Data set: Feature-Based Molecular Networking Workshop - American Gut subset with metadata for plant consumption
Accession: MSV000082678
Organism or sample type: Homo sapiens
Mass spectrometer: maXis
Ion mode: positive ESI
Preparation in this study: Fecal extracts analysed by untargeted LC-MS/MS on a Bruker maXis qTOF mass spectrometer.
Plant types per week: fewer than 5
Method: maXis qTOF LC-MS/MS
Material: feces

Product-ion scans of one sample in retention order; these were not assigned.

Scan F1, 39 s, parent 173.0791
173.0777 (999), 155.9799 (109), 130.9701 (101), 102.0551 (87), 131.9327 (82), 139.0186 (78), 128.0677 (72), 126.0259 (70), 156.0642 (64), 107.9470 (62), 84.9594 (58), 144.0462 (58), 112.9582 (56), 116.0519 (51), 136.9300 (43), 153.0213 (25)

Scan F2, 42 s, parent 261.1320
261.1297 (999), 160.9537 (143), 244.1714 (126), 172.9819 (121), 215.0737 (115), 86.0978 (109), 237.1149 (107), 117.0725 (87), 127.0771 (87), 119.0371 (79), 191.0512 (79), 248.1564 (79), 163.9963 (76), 197.1202 (73), 238.9844 (73), 94.0426 (70), 244.1196 (70), 84.0462 (67), 201.0704 (67), 183.1722 (65), 166.0857 (62), 216.0709 (62), 214.9997 (51), 233.0297 (51), 239.0465 (42), 243.1968 (39)

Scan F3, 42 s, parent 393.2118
393.2095 (999), 163.0382 (51), 347.1804 (45), 373.9690 (45), 283.8108 (44), 149.0279 (40), 261.8747 (38), 185.9061 (36), 190.9743 (36), 349.0939 (36), 218.9438 (35), 323.1253 (32), 343.3888 (31), 133.0921 (30), 146.9899 (30), 194.1232 (30), 335.0395 (30), 245.9975 (29), 216.1428 (28), 234.0800 (28), 325.9770 (27), 327.1559 (27), 249.0392 (26), 229.0076 (26), 240.9023 (25), 313.8231 (23), 348.2011 (22), 259.9357 (21), 227.1962 (20), 350.2033 (20), 227.0464 (17), 365.1945 (16), 279.0172 (15)

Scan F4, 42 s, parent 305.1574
305.1597 (999), 272.9951 (112), 191.0677 (100), 237.8806 (95), 191.0210 (89), 232.0085 (89), 263.9108 (89), 76.0413 (87), 294.0859 (87), 300.8833 (77), 178.0849 (74), 274.9160 (72), 173.0147 (69), 132.9718 (64), 243.1031 (61), 113.9775 (56), 234.9948 (56), 281.0551 (56), 168.9233 (54), 211.0483 (54), 257.0611 (51), 296.9700 (51), 222.1785 (49), 226.8866 (43)

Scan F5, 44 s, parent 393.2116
393.2105 (999), 323.2551 (56), 391.2711 (56), 202.9138 (50), 266.0531 (48), 238.1728 (47), 89.0653 (43), 375.2420 (43), 197.0019 (42), 211.0422 (40), 264.0297 (39), 335.1479 (37), 347.1876 (36), 313.1270 (35), 133.0164 (34), 128.8949 (30), 345.1740 (30), 391.1950 (30), 205.0618 (29), 330.9740 (29), 191.9709 (28), 348.9913 (28), 349.1486 (27), 148.9673 (26), 237.9671 (26), 298.1384 (25), 328.1640 (23), 354.1896 (23), 370.6846 (22), 389.1230 (15), 390.8760 (13)

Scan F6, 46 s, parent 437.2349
437.2336 (999), 197.9768 (41), 355.1936 (40), 102.0663 (40), 163.0324 (38), 108.9588 (32), 381.1683 (32), 347.1853 (31), 119.0945 (28), 193.0274 (28), 312.1803 (28), 147.9824 (27), 330.1274 (27), 159.1225 (24), 113.0166 (24), 160.0003 (23), 270.8124 (23), 355.2213 (23), 435.2208 (23), 93.0720 (22), 211.0088 (22), 365.2059 (22), 173.0133 (21), 434.2973 (21), 363.2828 (20), 393.1975 (20), 353.1856 (20), 369.8934 (20), 168.0260 (18), 208.1095 (18), 283.2581 (18), 421.0981 (15), 177.1169 (14), 376.1235 (14), 292.8791 (13), 309.9588 (8)

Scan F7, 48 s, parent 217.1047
217.1023 (999), 190.9566 (159), 153.9371 (142), 130.0872 (132), 99.0415 (119), 157.1263 (112), 149.0072 (109), 184.9577 (106), 86.9922 (96), 129.1040 (93), 132.9758 (89), 193.9653 (76), 201.1404 (46)

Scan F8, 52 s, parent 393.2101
393.2081 (999), 365.2001 (73), 283.9227 (67), 161.0358 (64), 309.1564 (59), 89.0569 (52), 278.0986 (51), 391.1775 (51), 319.1650 (49), 373.1276 (49), 223.0417 (47), 181.0312 (45), 261.1586 (44), 87.0429 (42), 124.0812 (42), 278.9911 (42), 329.1741 (42), 274.9382 (41), 211.0700 (38), 153.0010 (37), 342.8469 (36), 91.0546 (35), 248.0458 (32), 107.0692 (29), 172.9490 (29), 303.9751 (29), 359.2741 (29), 210.9955 (28), 272.9379 (28), 345.1939 (28), 366.1794 (28), 201.9373 (27), 267.2662 (27), 359.1251 (27), 187.0087 (24), 189.9148 (23)

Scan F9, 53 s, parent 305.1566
305.1552 (999), 303.1452 (146), 263.9088 (121), 174.9936 (78), 132.0822 (71), 215.1441 (68), 205.0362 (66), 212.0918 (60), 223.8652 (56), 215.1090 (55), 303.1885 (45), 81.0300 (43), 191.0372 (43), 131.0000 (41), 288.9980 (40), 282.8895 (37), 202.9954 (20)

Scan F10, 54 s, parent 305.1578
305.1557 (999), 263.9039 (143), 89.0582 (99), 124.1203 (81), 129.1065 (81), 177.8756 (81), 264.9663 (76), 95.0850 (67), 238.1158 (64), 191.9730 (62), 236.0076 (62), 213.8839 (60), 244.1138 (60), 188.9756 (55), 198.9789 (55), 173.9896 (53), 303.0925 (46), 302.7260 (37)

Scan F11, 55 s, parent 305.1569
305.1579 (999), 263.9056 (140), 171.1082 (100), 100.0742 (96), 285.2781 (76), 237.1015 (73), 111.0792 (71), 135.1168 (71), 266.8479 (71), 275.0198 (71), 204.8307 (69), 204.9976 (67), 265.0852 (65), 298.9996 (62), 173.0755 (58), 183.9937 (58), 113.0637 (56), 147.0137 (56), 189.1199 (38), 271.0690 (38), 132.9825 (36), 244.1606 (27)

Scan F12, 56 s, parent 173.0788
173.0809 (999), 84.9606 (315), 150.0134 (132), 131.9304 (80), 120.9809 (77), 148.9801 (77), 130.0684 (72), 154.9772 (60), 133.8755 (57), 149.9395 (57), 143.9966 (55), 144.9851 (55)

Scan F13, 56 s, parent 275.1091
275.1104 (999), 152.8137 (133), 173.1364 (127), 140.1114 (124), 118.9473 (119), 97.0637 (113), 113.1338 (99), 122.0948 (93), 136.9518 (90), 236.9400 (90), 246.9418 (90), 183.0473 (82), 215.9020 (79), 148.9741 (73), 204.9431 (68), 211.0523 (68), 212.1972 (65), 141.8167 (45)

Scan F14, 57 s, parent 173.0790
173.0775 (999), 155.9757 (171), 150.0145 (160), 131.9314 (131), 90.9045 (123), 148.9746 (117), 84.9632 (92), 128.0513 (79), 114.0951 (75), 149.9397 (73), 131.0661 (71), 155.0376 (67), 132.0040 (65), 113.9430 (56), 115.0400 (56), 136.0831 (42)

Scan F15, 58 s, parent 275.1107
275.1098 (999), 98.9836 (170), 218.0653 (154), 233.0070 (154), 113.9624 (120), 227.9605 (113), 273.0314 (104), 110.0573 (101), 237.9786 (98), 86.0978 (95), 257.9724 (95), 139.0058 (91), 236.9473 (91), 189.0560 (88), 273.1260 (85), 142.0166 (79), 221.9812 (76), 109.0981 (72), 234.9561 (72), 251.9943 (72), 198.9297 (69), 230.9347 (69), 269.1029 (54)

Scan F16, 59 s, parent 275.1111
275.1080 (999), 213.9224 (244), 273.1891 (143), 97.0650 (125), 184.0921 (104), 175.1136 (100), 233.0108 (100), 158.1002 (93), 164.9557 (90), 273.0936 (90), 186.9300 (75), 95.0884 (43), 253.0645 (43)

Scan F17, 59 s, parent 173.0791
173.0813 (999), 114.0929 (247), 126.1001 (201), 129.0207 (154), 84.9586 (135), 132.0458 (127), 128.9708 (123), 148.9902 (116), 99.0048 (108), 156.9775 (104), 113.0595 (96), 159.1791 (96), 154.9435 (85), 120.9786 (69), 148.9728 (54)

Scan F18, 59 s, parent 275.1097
275.1081 (999), 271.7005 (164), 228.1578 (137), 234.9520 (134), 253.8853 (127), 213.0663 (124), 217.1770 (121), 232.1538 (114), 217.1041 (111), 146.0618 (107), 181.1628 (104), 209.9584 (97), 232.9757 (87), 130.9423 (80), 255.2475 (60), 213.9170 (47), 268.7307 (47), 185.0781 (44)

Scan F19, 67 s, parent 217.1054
217.1039 (999), 125.0622 (184), 85.0858 (179), 186.9269 (161), 138.0130 (148), 188.9335 (148), 192.9999 (148), 204.9363 (143), 92.9026 (134), 211.2025 (116), 136.0786 (112), 159.9704 (107), 185.9459 (107), 129.9790 (103), 174.1896 (103), 183.0162 (99), 155.0716 (94), 166.9311 (90)

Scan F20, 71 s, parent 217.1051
217.1062 (999), 151.9393 (336), 110.0452 (213), 175.9773 (188), 198.9404 (188), 176.9875 (129), 194.9416 (129), 147.9430 (119), 173.0656 (104), 181.1228 (104), 170.9846 (84), 110.0934 (54)

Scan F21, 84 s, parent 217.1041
217.1049 (999), 149.0115 (145), 79.0537 (118), 109.1022 (115), 171.0894 (105), 191.0539 (89), 167.0225 (82), 207.0189 (76)

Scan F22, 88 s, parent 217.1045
217.1069 (999), 197.9235 (123), 132.9927 (114), 176.9822 (114), 84.9634 (105), 198.1886 (105), 135.9247 (102), 146.9969 (99), 185.0003 (99), 83.0179 (51), 179.0298 (36)

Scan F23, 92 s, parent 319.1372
319.1365 (999), 150.9702 (110), 285.8909 (106), 295.8710 (88), 155.0981 (86), 148.9445 (76), 317.2040 (76), 261.1293 (73), 167.1135 (71), 266.0247 (71), 177.1666 (69), 197.0670 (69), 284.0412 (67), 310.9943 (65), 177.9108 (56), 203.0314 (47), 267.8968 (45), 207.8499 (43)

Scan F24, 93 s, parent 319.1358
319.1354 (999), 245.9245 (136), 294.0138 (114), 278.0421 (111), 97.0670 (108), 115.0566 (105), 275.9533 (89), 261.1241 (79), 142.9817 (70), 300.8665 (70), 245.1062 (63)

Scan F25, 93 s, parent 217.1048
217.1050 (999), 165.9796 (178), 215.0954 (178), 159.0103 (175), 161.0577 (150), 129.9810 (128), 171.0341 (118), 184.9194 (103)

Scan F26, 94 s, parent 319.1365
319.1352 (999), 118.9981 (110), 260.9951 (82), 219.0081 (80), 229.1027 (80), 155.9778 (73), 81.0676 (64), 115.0362 (64), 159.1052 (64), 177.0197 (64), 226.8448 (62), 307.1427 (62), 172.9565 (50), 310.8845 (50), 126.0870 (41), 181.0349 (41), 197.9670 (41), 195.9624 (36), 317.1890 (36)

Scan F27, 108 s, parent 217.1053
217.1030 (999), 82.9593 (91), 116.9666 (91), 81.0700 (74), 169.0174 (66), 191.0273 (62), 168.9304 (60), 167.9598 (58), 145.0784 (54), 154.9907 (50), 193.0221 (48), 183.0941 (45), 198.0156 (45), 129.0557 (35)

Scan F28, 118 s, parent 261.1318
261.1325 (999), 199.9802 (159), 184.1072 (126), 86.0984 (95), 244.1379 (87), 234.9215 (74), 255.0207 (72), 254.9601 (69), 166.9463 (62), 255.0930 (54)

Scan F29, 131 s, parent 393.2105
393.2094 (999), 347.1833 (68), 329.1694 (47), 365.2289 (37), 135.1103 (35), 327.1610 (34), 149.0263 (33), 199.0097 (30), 215.0348 (30), 245.0159 (29), 163.1136 (27), 211.0047 (27), 230.0318 (27), 236.8031 (26), 244.8857 (25), 315.8434 (25), 391.2263 (25), 154.9679 (24), 168.0059 (23), 286.9099 (23), 370.2065 (23), 368.8089 (22), 325.1508 (19), 261.1328 (17), 388.7750 (17), 244.8375 (16), 220.0110 (15)

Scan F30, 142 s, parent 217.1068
173.0813 (999), 217.1054 (668), 111.0458 (422), 155.0682 (299), 82.0766 (134), 129.0526 (123), 199.1499 (99), 131.9743 (85), 154.1235 (85), 93.0688 (77), 89.0576 (69), 92.9005 (67), 199.0927 (56), 112.9617 (51)
